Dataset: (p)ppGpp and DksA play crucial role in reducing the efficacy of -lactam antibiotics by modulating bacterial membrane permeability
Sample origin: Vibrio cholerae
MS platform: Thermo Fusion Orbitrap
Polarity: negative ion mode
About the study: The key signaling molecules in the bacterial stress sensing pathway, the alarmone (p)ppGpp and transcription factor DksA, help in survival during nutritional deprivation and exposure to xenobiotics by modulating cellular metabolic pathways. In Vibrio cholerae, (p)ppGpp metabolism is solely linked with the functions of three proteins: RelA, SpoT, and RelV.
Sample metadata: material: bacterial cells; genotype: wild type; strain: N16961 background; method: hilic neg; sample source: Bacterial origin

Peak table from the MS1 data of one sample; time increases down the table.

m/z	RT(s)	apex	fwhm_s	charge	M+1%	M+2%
356.7416	232	5.6e3	35	-	-	-
238.8010	232	5.5e3	20	-	-	-
398.8463	232	5.4e3	43	-	-	-
240.7983	232	5.4e3	12	-	-	-
450.7318	232	5.2e3	14	-	-	-
276.8641	232	5.0e3	23	-	-	-
146.9658	234	3.0e4	23	-	-	-
137.9178	234	2.4e4	62	-	-	-
121.9439	234	2.0e4	18	-	-	-
159.0298	234	1.9e4	21	-	-	-
268.7932	234	1.8e4	27	-	-	-
266.7961	234	1.6e4	20	-	-	-
614.4508	234	1.5e4	23	-	-	-
335.8813	234	1.4e4	18	-	-	-
130.9573	234	1.2e4	62	-	-	-
628.4277	234	1.2e4	23	-	-	-
188.0158	234	1.1e4	20	-	-	-
972.1349	234	8.4e3	82	-	-	-
300.7491	234	8.4e3	59	-	-	-
344.7233	234	7.9e3	25	-	-	-
229.0485	234	7.9e3	20	-	-	-
766.3110	234	7.5e3	21	-	-	-
166.8349	234	7.2e3	32	-	-	-
302.8668	234	7.0e3	96	-	-	-
974.1323	234	6.4e3	20	-	-	-
319.9073	234	6.3e3	20	-	-	-
125.0355	234	5.7e3	46	-	-	-
511.5760	234	5.4e3	18	-	-	-
128.9990	234	5.3e3	9	-	-	-
252.8192	234	5.3e3	21	-	-	-
620.4430	234	5.0e3	11	-	-	-
630.4247	235	1.7e4	21	-	-	-
292.8378	235	1.0e4	53	-	-	-
507.5812	235	8.4e3	64	-	-	-
104.9537	235	8.2e3	103	-	-	-
782.2846	235	7.4e3	12	-	-	-
352.7547	235	7.1e3	35	-	-	-
248.0193	235	6.5e3	18	-	-	-
108.0215	235	6.4e3	87	-	-	-
250.9732	235	6.3e3	43	-	-	-
462.5911	235	5.7e3	28	-	-	-
493.6046	235	5.2e3	21	-	-	-
260.8509	235	5.1e3	28	-	-	-
702.3603	237	1.1e4	71	-	-	-
361.7134	237	9.8e3	76	-	-	-
444.2469	237	7.1e3	9	-	-	-
72.0089	237	6.6e3	78	-	-	-
416.8475	237	6.6e3	73	-	-	-
583.5114	237	6.5e3	30	-	-	-
274.8667	237	6.3e3	34	-	-	-
254.9681	237	5.6e3	83	-	-	-
360.7863	237	5.4e3	18	-	-	-
248.9734	239	1.3e4	51	-	-	-
169.8771	239	6.8e3	39	-	-	-
178.0437	241	5.1e3	20	-	-	-
360.7992	242	1.5e4	18	-	-	-
117.0329	242	7.3e3	9	-	-	-
808.3897	242	6.7e3	18	-	-	-
378.7704	244	3.7e4	19	-	-	-
452.7030	244	3.3e4	21	-	-	-
436.7289	244	2.4e4	21	-	-	-
458.8231	244	1.9e4	12	-	-	-
176.9749	244	1.7e4	21	-	-	-
510.6614	244	1.7e4	21	-	-	-
384.8905	244	1.6e4	12	-	-	-
306.8353	244	1.5e4	14	-	-	-
266.8818	244	1.5e4	19	-	-	-
586.5914	244	1.1e4	21	-	-	-
584.5943	244	1.1e4	28	-	-	-
660.5242	244	1.1e4	21	-	-	-
676.4981	244	1.0e4	19	-	-	-
420.8673	244	9.6e3	11	-	-	-
327.0948	244	8.6e3	11	-	-	-
368.9164	244	8.5e3	7	-	-	-
456.6978	244	8.5e3	21	-	-	-
604.5633	244	8.2e3	16	-	-	-
336.9139	244	8.2e3	12	-	-	-
322.8433	244	8.0e3	16	-	-	-
412.7499	244	7.8e3	19	-	-	-
364.7938	244	7.8e3	16	-	-	-
296.8954	244	6.8e3	14	-	-	-
440.7238	244	6.7e3	11	-	-	-
662.5219	244	6.6e3	21	-	-	-
188.9717	244	5.6e3	18	-	-	-
477.7249	244	5.5e3	9	-	-	-
139.0011	244	5.4e3	11	-	-	-
93.0092	244	5.2e3	43	-	-	-
217.9709	246	4.3e4	16	-	-	-
137.0355	246	4.2e4	11	-	-	-
238.9367	246	4.1e4	16	-	-	-
201.9969	246	3.7e4	21	-	-	-
340.8144	246	2.8e4	19	-	-	-
286.8666	246	2.6e4	16	-	-	-
230.9050	246	2.5e4	16	-	-	-
338.8172	246	2.3e4	18	-	-	-
526.6355	246	2.3e4	23	-	-	-
264.8847	246	2.2e4	16	-	-	-
279.8581	246	2.2e4	16	-	-	-
346.9346	246	2.1e4	12	-	-	-
310.9579	246	1.8e4	12	-	-	-
288.8638	246	1.7e4	18	-	-	-
348.9138	246	1.6e4	11	-	-	-
312.8694	246	1.6e4	18	-	-	-
460.8204	246	1.6e4	12	-	-	-
235.9186	246	1.5e4	19	-	-	-
524.6383	246	1.5e4	16	-	-	-
512.6588	246	1.4e4	21	-	-	-
534.7531	246	1.3e4	11	-	-	-
496.7791	246	1.2e4	12	-	-	-
498.7765	246	1.1e4	12	-	-	-
332.9398	246	9.2e3	9	-	-	-
422.8465	246	9.2e3	11	-	-	-
281.8551	246	9.1e3	18	-	-	-
200.9807	246	8.7e3	16	-	-	-
314.8668	246	7.8e3	19	-	-	-
588.5890	246	7.5e3	19	-	-	-
214.9964	246	7.4e3	14	-	-	-
322.8982	246	7.1e3	14	-	-	-
388.7994	246	7.1e3	16	-	-	-
333.0232	246	6.5e3	14	-	-	-
572.7091	246	6.4e3	11	-	-	-
243.8813	246	6.2e3	18	-	-	-
199.9419	246	6.1e3	21	-	-	-
750.4309	246	5.3e3	18	-	-	-
270.8926	246	5.1e3	7	-	-	-
237.9157	246	5.1e3	11	-	-	-
304.8377	248	4.3e4	18	-	-	-
216.9446	248	2.7e4	21	-	-	-
454.7003	248	2.4e4	18	-	-	-
450.7057	248	2.1e4	19	-	-	-
362.7964	248	2.0e4	19	-	-	-
380.7678	248	1.7e4	19	-	-	-
212.9338	248	1.6e4	19	-	-	-
414.7470	248	1.4e4	21	-	-	-
252.9523	248	1.4e4	16	-	-	-
602.5655	248	1.3e4	23	-	-	-
342.8117	248	1.1e4	18	-	-	-
154.9751	248	1.1e4	16	-	-	-
530.6304	248	1.0e4	21	-	-	-
658.5271	248	1.0e4	18	-	-	-
674.5011	248	1.0e4	14	-	-	-
532.7557	248	9.9e3	9	-	-	-
348.9320	248	9.9e3	11	-	-	-
600.5685	248	9.9e3	25	-	-	-
442.8493	248	9.8e3	9	-	-	-
422.8645	248	9.6e3	11	-	-	-
678.4955	248	8.9e3	21	-	-	-
386.8881	248	8.8e3	11	-	-	-
444.8465	248	8.8e3	9	-	-	-
241.8842	248	8.0e3	14	-	-	-
386.8020	248	8.0e3	19	-	-	-
222.9627	248	7.8e3	21	-	-	-
416.7444	248	7.4e3	25	-	-	-
734.4573	248	7.1e3	18	-	-	-
518.7792	248	7.0e3	11	-	-	-
480.8051	248	7.0e3	9	-	-	-
410.8465	248	6.2e3	11	-	-	-
420.7551	248	5.4e3	14	-	-	-
329.8595	248	5.3e3	14	-	-	-
796.5046	248	5.2e3	11	-	-	-
473.2182	248	5.2e3	14	-	-	-
376.7731	250	2.9e4	19	-	-	-
277.8610	250	2.5e4	18	-	-	-
528.6329	250	1.9e4	21	-	-	-
434.7316	250	1.2e4	19	-	-	-
438.7263	250	1.2e4	19	-	-	-
508.6642	250	1.1e4	16	-	-	-
514.6564	250	7.5e3	19	-	-	-
248.9107	250	6.6e3	14	-	-	-
324.8404	250	6.6e3	16	-	-	-
398.7732	250	6.2e3	16	-	-	-
479.7221	250	6.2e3	14	-	-	-
199.0225	250	5.7e3	11	-	-	-
582.5972	250	5.6e3	14	-	-	-
382.7656	250	5.3e3	9	-	-	-
145.1124	250	5.1e3	25	-	-	-
211.0013	251	7.2e3	23	-	-	-
238.0949	253	6.0e3	18	-	-	-
390.2945	253	5.8e3	9	-	-	-
242.0784	255	2.2e4	25	-	-	-
302.0285	255	1.5e4	9	-	-	-
286.0546	255	1.1e4	7	-	-	-
324.9138	255	7.6e3	106	-	-	-
350.7575	255	6.9e3	30	-	-	-
118.9693	255	6.9e3	50	-	-	-
178.0370	255	6.4e3	23	-	-	-
284.8954	255	5.0e3	37	-	-	-
736.4549	255	4.9e3	16	-	-	-
219.9785	257	3.9e4	11	-	-	-
116.0352	257	3.3e4	11	-	-	-
74.0246	257	2.6e4	11	-	-	-
204.0045	257	2.0e4	12	-	-	-
243.0624	257	1.9e4	23	-	-	-
246.9975	257	1.6e4	9	-	-	-
231.0236	257	1.5e4	9	-	-	-
221.9755	257	1.2e4	9	-	-	-
245.9712	257	1.0e4	7	-	-	-
167.0210	257	9.7e3	19	-	-	-
151.0611	257	9.5e3	30	-	-	-
173.0567	257	8.6e3	14	-	-	-
104.0351	257	8.5e3	7	-	-	-
443.7736	257	5.8e3	7	-	-	-
398.8464	257	5.6e3	28	-	-	-
369.8409	257	5.6e3	7	-	-	-
384.8308	258	6.8e3	32	-	-	-
636.4167	258	6.1e3	35	-	-	-
320.7175	260	1.3e4	73	-	-	-
278.0551	260	1.2e4	25	-	-	-
311.0242	260	8.8e3	25	-	-	-
282.8089	260	7.6e3	53	-	-	-
160.9354	260	6.4e3	16	-	-	-
267.2331	260	5.6e3	32	-	-	-
493.6047	260	5.4e3	25	-	-	-
344.7232	260	5.3e3	39	-	-	-
240.9523	260	5.1e3	41	-	-	-
188.9717	260	5.0e3	32	-	-	-
567.5373	262	6.9e3	62	-	-	-
583.5112	262	6.7e3	35	-	-	-
356.7415	262	6.2e3	28	-	-	-
352.7547	262	5.7e3	16	-	-	-
298.1565	262	5.5e3	51	-	-	-
717.4000	262	5.3e3	16	-	-	-
546.5101	262	5.1e3	23	-	-	-
102.0640	262	5.1e3	44	-	-	-
240.7983	262	5.0e3	25	-	-	-
482.5595	264	3.1e4	44	-	-	-
542.5153	264	1.6e4	41	-	-	-
464.5877	264	1.5e4	44	-	-	-
164.8393	264	1.3e4	19	-	-	-
708.3520	264	1.2e4	76	-	-	-
166.8605	264	7.3e3	44	-	-	-
274.8666	264	7.2e3	32	-	-	-
524.5445	264	6.7e3	57	-	-	-
216.9078	264	5.9e3	78	-	-	-
581.5140	264	5.7e3	28	-	-	-
491.6073	264	5.4e3	32	-	-	-
657.4440	264	4.9e3	21	-	-	-
540.5179	266	2.0e4	50	-	-	-
390.6553	266	1.6e4	48	-	-	-
674.4072	266	1.1e4	37	-	-	-
140.9860	266	8.9e3	128	-	-	-
169.8769	266	7.9e3	12	-	-	-
340.7287	266	7.1e3	34	-	-	-
348.9254	266	7.0e3	174	-	-	-
768.3079	266	5.7e3	30	-	-	-
585.5086	266	5.2e3	28	-	-	-
157.0519	266	5.0e3	23	-	-	-
556.4921	267	2.3e4	41	-	-	-
558.4894	267	1.9e4	71	-	-	-
632.4220	267	1.6e4	44	-	-	-
96.9219	267	1.1e4	51	-	-	-
509.5785	267	9.3e3	43	-	-	-
780.2873	267	8.7e3	41	-	-	-
213.8798	267	8.1e3	43	-	-	-
778.2900	267	7.4e3	39	-	-	-
676.4042	267	6.7e3	55	-	-	-
782.2845	267	6.6e3	37	-	-	-
187.0378	267	5.3e3	16	-	-	-
136.9967	267	5.2e3	19	-	-	-
688.3834	269	1.6e4	44	-	-	-
764.3137	269	1.0e4	41	-	-	-
984.1143	269	8.6e3	62	-	-	-
300.0857	269	7.8e3	39	-	-	-
343.7420	269	7.7e3	73	-	-	-
462.5908	269	7.7e3	14	-	-	-
135.0504	269	7.5e3	128	-	-	-
598.4769	269	7.0e3	34	-	-	-
364.7732	269	6.4e3	44	-	-	-
974.1317	269	6.3e3	41	-	-	-
354.1057	269	5.7e3	21	-	-	-
120.9287	269	5.7e3	21	-	-	-
750.3373	269	5.1e3	18	-	-	-
165.0192	271	3.4e4	37	-	-	-
248.0332	271	1.4e4	32	-	-	-
132.0301	271	1.4e4	11	-	-	-
538.5206	271	1.4e4	48	-	-	-
478.5650	271	1.1e4	73	-	-	-
990.1058	271	1.1e4	41	-	-	-
394.6500	271	9.9e3	41	-	-	-
95.0249	271	7.4e3	199	-	-	-
596.4803	271	6.4e3	16	-	-	-
270.7906	271	5.7e3	35	-	-	-
316.7283	271	5.6e3	21	-	-	-
221.8425	271	5.4e3	34	-	-	-
125.0355	271	5.2e3	12	-	-	-
616.4481	273	1.5e4	41	-	-	-
349.1254	273	1.4e4	9	-	-	-
201.9679	273	1.1e4	9	-	-	-
710.3494	273	1.0e4	28	-	-	-
244.7875	273	1.0e4	44	-	-	-
217.1194	273	8.8e3	21	-	-	-
762.3166	273	7.7e3	34	-	-	-
277.0153	273	7.4e3	25	-	-	-
163.0399	273	5.7e3	32	-	-	-
238.0044	274	2.2e4	32	-	-	-
612.4535	274	1.1e4	41	-	-	-
986.1114	274	1.0e4	41	-	-	-
351.1775	274	9.1e3	19	-	-	-
240.0015	274	8.5e3	27	-	-	-
198.0748	274	7.9e3	28	-	-	-
388.6583	274	7.5e3	39	-	-	-
412.6217	274	7.1e3	41	-	-	-
338.6890	274	7.0e3	76	-	-	-
165.0225	274	6.8e3	62	-	-	-
526.5415	274	6.1e3	32	-	-	-
600.4745	274	6.0e3	35	-	-	-
376.7994	274	5.9e3	37	-	-	-
390.0823	274	5.3e3	12	-	-	-
318.7202	276	2.6e4	110	-	-	-
262.0489	276	1.3e4	35	-	-	-
280.8118	276	8.7e3	32	-	-	-
766.3106	276	7.6e3	37	-	-	-
173.0042	276	6.6e3	39	-	-	-
326.1101	276	6.3e3	25	-	-	-
336.6916	278	2.6e4	112	-	-	-
686.3865	278	1.2e4	71	-	-	-
560.4867	278	1.0e4	78	-	-	-
618.4455	278	1.0e4	35	-	-	-
694.3754	278	7.7e3	67	-	-	-
170.0238	278	6.9e3	44	-	-	-
300.0090	278	6.7e3	43	-	-	-
352.9451	278	6.5e3	14	-	-	-
151.0399	278	6.1e3	43	-	-	-
312.7338	278	5.9e3	39	-	-	-
554.4948	280	1.6e4	46	-	-	-
227.1402	280	1.2e4	32	-	-	-
188.0460	280	1.1e4	34	-	-	-
206.0169	280	9.1e3	28	-	-	-
222.0304	280	8.5e3	21	-	-	-
502.6567	280	6.2e3	35	-	-	-
221.0668	280	6.1e3	25	-	-	-
207.1391	280	5.0e3	14	-	-	-
280.1040	281	3.5e4	39	-	-	-
266.0883	281	2.7e4	25	-	-	-
147.0450	281	2.1e4	30	-	-	-
396.1544	281	1.8e4	12	-	-	-
338.0188	281	9.3e3	23	-	-	-
649.7135	281	8.5e3	12	-	-	-
169.8770	281	8.0e3	46	-	-	-
173.0819	281	7.5e3	14	-	-	-
212.0905	281	7.3e3	41	-	-	-
552.4979	281	6.6e3	39	-	-	-
670.4137	281	5.6e3	27	-	-	-
257.0566	281	5.4e3	34	-	-	-
450.6116	281	5.3e3	21	-	-	-
204.0199	283	3.3e4	32	-	-	-
214.0488	283	2.8e4	32	-	-	-
470.5801	283	7.7e3	69	-	-	-
329.1833	283	7.7e3	11	-	-	-
302.0069	283	7.7e3	44	-	-	-
689.4962	283	6.0e3	12	-	-	-
160.0614	283	5.3e3	12	-	-	-
228.0644	285	2.9e4	39	-	-	-
283.0688	285	2.8e4	11	-	-	-
242.0519	285	1.5e4	18	-	-	-
164.8390	285	7.9e3	12	-	-	-
182.0571	285	6.6e3	12	-	-	-
970.1375	285	6.6e3	41	-	-	-
127.0763	285	5.1e3	30	-	-	-
196.0727	287	1.8e4	11	-	-	-
161.0454	287	1.4e4	25	-	-	-
439.9785	287	1.1e4	16	-	-	-
507.8769	287	1.0e4	18	-	-	-
313.0791	287	1.0e4	11	-	-	-
93.0092	287	6.0e3	23	-	-	-
563.8382	287	5.9e3	9	-	-	-
467.9235	289	2.8e4	16	-	-	-
358.0144	289	1.8e4	20	-	-	-
150.0420	289	1.7e4	21	-	-	-
429.9498	289	1.7e4	20	-	-	-
113.0243	289	1.7e4	23	-	-	-
503.8823	289	1.7e4	18	-	-	-
579.8120	289	1.4e4	18	-	-	-
541.8562	289	1.2e4	18	-	-	-
469.9208	289	1.1e4	20	-	-	-
615.7892	289	1.1e4	9	-	-	-
143.0349	289	1.0e4	25	-	-	-
219.8455	289	1.0e4	9	-	-	-
539.8591	289	9.8e3	14	-	-	-
689.7214	289	8.9e3	18	-	-	-
314.7310	289	8.1e3	43	-	-	-
581.8096	289	7.9e3	18	-	-	-
489.9056	289	6.3e3	12	-	-	-
364.8951	289	6.0e3	11	-	-	-
719.4875	289	5.8e3	14	-	-	-
449.9525	289	5.8e3	14	-	-	-
675.0859	289	5.7e3	9	-	-	-
653.7447	289	5.3e3	9	-	-	-
391.9939	290	4.1e4	16	-	-	-
393.9910	290	2.9e4	18	-	-	-
465.9264	290	2.7e4	16	-	-	-
162.8422	290	2.4e4	9	-	-	-
259.8163	290	2.4e4	44	-	-	-
345.0802	290	2.1e4	18	-	-	-
303.0503	290	2.0e4	16	-	-	-
540.1687	290	1.8e4	7	-	-	-
515.1463	290	1.8e4	7	-	-	-
412.0910	290	1.5e4	14	-	-	-
213.0172	290	1.4e4	41	-	-	-
149.0454	290	1.3e4	12	-	-	-
